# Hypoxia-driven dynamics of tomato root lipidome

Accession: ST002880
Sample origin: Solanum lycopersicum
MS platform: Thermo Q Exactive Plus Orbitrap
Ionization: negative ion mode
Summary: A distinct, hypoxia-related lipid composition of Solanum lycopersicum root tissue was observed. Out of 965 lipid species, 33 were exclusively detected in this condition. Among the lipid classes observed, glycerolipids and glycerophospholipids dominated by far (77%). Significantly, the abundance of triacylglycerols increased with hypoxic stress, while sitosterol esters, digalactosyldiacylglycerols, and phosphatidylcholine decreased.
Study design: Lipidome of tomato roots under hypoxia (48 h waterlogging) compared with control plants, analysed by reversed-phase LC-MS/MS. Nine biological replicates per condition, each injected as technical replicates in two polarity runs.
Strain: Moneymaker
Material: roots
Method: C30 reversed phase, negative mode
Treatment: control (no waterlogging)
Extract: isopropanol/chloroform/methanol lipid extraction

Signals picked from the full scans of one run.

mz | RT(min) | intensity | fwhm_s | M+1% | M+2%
824.545 | 10.89 | 1.3e5 | 14 | 59 | -
144.979 | 10.89 | 8.7e4 | 13 | - | -
228.994 | 10.89 | 7.2e4 | 69 | - | -
113.023 | 10.92 | 2.3e5 | 22 | - | -
200.851 | 10.92 | 2.0e5 | 46 | - | -
342.855 | 10.92 | 1.8e5 | 48 | - | -
112.990 | 10.92 | 6.7e4 | 35 | - | -
415.882 | 10.92 | 5.4e4 | 32 | - | -
134.926 | 10.95 | 9.2e4 | 56 | - | -
119.931 | 10.95 | 5.6e4 | 46 | - | -
113.988 | 10.97 | 5.5e5 | 64 | - | -
752.524 | 10.97 | 1.6e5 | 8 | 49 | -
401.881 | 10.97 | 8.2e4 | 34 | 38 | -
112.998 | 10.97 | 6.4e4 | 40 | - | -
100.925 | 11.00 | 5.9e5 | 19 | - | -
160.917 | 11.00 | 2.7e5 | 54 | - | -
722.477 | 11.00 | 2.2e5 | 16 | 48 | -
214.909 | 11.00 | 1.1e5 | 40 | - | -
301.904 | 11.00 | 7.9e4 | 45 | - | -
163.921 | 11.00 | 6.3e4 | 19 | - | -
274.896 | 11.03 | 2.0e5 | 34 | - | -
115.960 | 11.03 | 1.7e5 | 13 | 16 | -
159.039 | 11.03 | 1.2e5 | 24 | - | -
116.968 | 11.03 | 9.6e4 | 24 | - | -
144.979 | 11.03 | 8.6e4 | 14 | - | -
343.853 | 11.03 | 6.8e4 | 51 | - | -
226.978 | 11.05 | 3.7e5 | 40 | - | -
717.472 | 11.05 | 1.6e5 | 14 | - | -
119.923 | 11.05 | 1.3e5 | 43 | - | -
244.849 | 11.05 | 9.1e4 | 30 | - | -
293.870 | 11.05 | 7.5e4 | 34 | - | -
957.579 | 11.05 | 6.7e4 | 11 | 77 | -
280.898 | 11.05 | 5.5e4 | 22 | - | -
115.880 | 11.08 | 1.7e5 | 19 | - | -
160.990 | 11.08 | 1.2e5 | 50 | - | -
116.932 | 11.08 | 1.1e5 | 26 | - | -
202.857 | 11.08 | 1.1e5 | 46 | - | -
228.854 | 11.08 | 9.4e4 | 46 | - | -
144.867 | 11.08 | 9.1e4 | 19 | - | -
793.512 | 11.08 | 7.4e4 | 13 | - | -
161.893 | 11.08 | 7.3e4 | 78 | - | -
144.918 | 11.08 | 5.7e4 | 13 | - | -
132.927 | 11.08 | 5.6e4 | 38 | - | -
158.983 | 11.08 | 5.5e4 | 27 | - | -
815.499 | 11.11 | 4.4e5 | 17 | 52 | 19
684.462 | 11.11 | 3.2e5 | 14 | 36 | -
117.924 | 11.11 | 2.5e5 | 37 | - | -
841.514 | 11.11 | 2.4e5 | 17 | 59 | -
744.528 | 11.11 | 2.2e5 | 10 | 52 | 12
118.935 | 11.11 | 2.2e5 | 56 | - | -
112.981 | 11.11 | 1.4e5 | 20 | - | -
116.924 | 11.11 | 1.2e5 | 50 | - | -
696.461 | 11.11 | 1.2e5 | 16 | 45 | -
116.887 | 11.11 | 8.6e4 | 21 | - | -
411.221 | 11.11 | 8.0e4 | 11 | - | -
714.473 | 11.11 | 5.4e4 | 11 | - | -
115.916 | 11.13 | 1.8e5 | 37 | - | -
526.448 | 11.13 | 1.7e5 | 10 | 39 | -
158.968 | 11.13 | 1.6e5 | 48 | - | -
794.497 | 11.13 | 1.4e5 | 6 | 61 | -
160.892 | 11.13 | 1.3e5 | 57 | - | -
456.219 | 11.13 | 1.2e5 | 11 | - | -
144.917 | 11.13 | 8.6e4 | 32 | - | -
640.426 | 11.13 | 8.3e4 | 6 | 33 | -
741.471 | 11.13 | 7.7e4 | 16 | - | -
594.436 | 11.13 | 7.3e4 | 10 | - | -
623.453 | 11.13 | 6.3e4 | 15 | 44 | -
920.596 | 11.16 | 3.4e5 | 19 | 57 | 18
819.503 | 11.16 | 2.9e5 | 8 | 47 | -
112.946 | 11.16 | 1.5e5 | 22 | - | -
162.892 | 11.16 | 1.4e5 | 222 | - | -
137.023 | 11.16 | 1.3e5 | 30 | - | -
115.961 | 11.16 | 1.2e5 | 10 | - | -
113.024 | 11.16 | 1.0e5 | 10 | - | -
159.041 | 11.16 | 9.5e4 | 15 | - | -
437.206 | 11.16 | 7.6e4 | 10 | - | -
116.969 | 11.16 | 6.7e4 | 15 | - | -
718.475 | 11.16 | 6.3e4 | 16 | - | -
776.554 | 11.19 | 2.7e5 | 21 | 42 | -
652.456 | 11.19 | 2.0e5 | 14 | 42 | -
729.472 | 11.19 | 1.4e5 | 21 | - | -
117.935 | 11.26 | 5.7e5 | 17 | - | -
146.922 | 11.31 | 3.2e5 | 76 | - | -
711.480 | 11.31 | 6.4e4 | 15 | - | -
887.514 | 11.32 | 3.2e5 | 14 | 54 | 15
112.946 | 11.34 | 8.9e4 | 5 | - | -
764.523 | 11.35 | 9.4e4 | 11 | - | -
973.475 | 11.37 | 1.1e5 | 17 | - | -
115.915 | 11.41 | 7.5e4 | 6 | - | -
974.475 | 11.41 | 5.9e4 | 17 | - | -
877.216 | 11.43 | 6.3e5 | 6 | 81 | 67
223.028 | 11.43 | 5.5e4 | 6 | - | -
239.059 | 11.45 | 1.8e5 | 7 | - | -
313.079 | 11.45 | 6.1e4 | 19 | - | -
933.504 | 11.46 | 4.5e5 | 7 | 65 | 29
113.925 | 11.48 | 6.1e5 | 13 | - | -
112.997 | 11.48 | 5.9e4 | 9 | - | -
115.915 | 11.50 | 1.0e5 | 13 | - | -
112.980 | 11.50 | 9.1e4 | 13 | - | -
789.516 | 11.52 | 1.6e5 | 7 | 35 | -
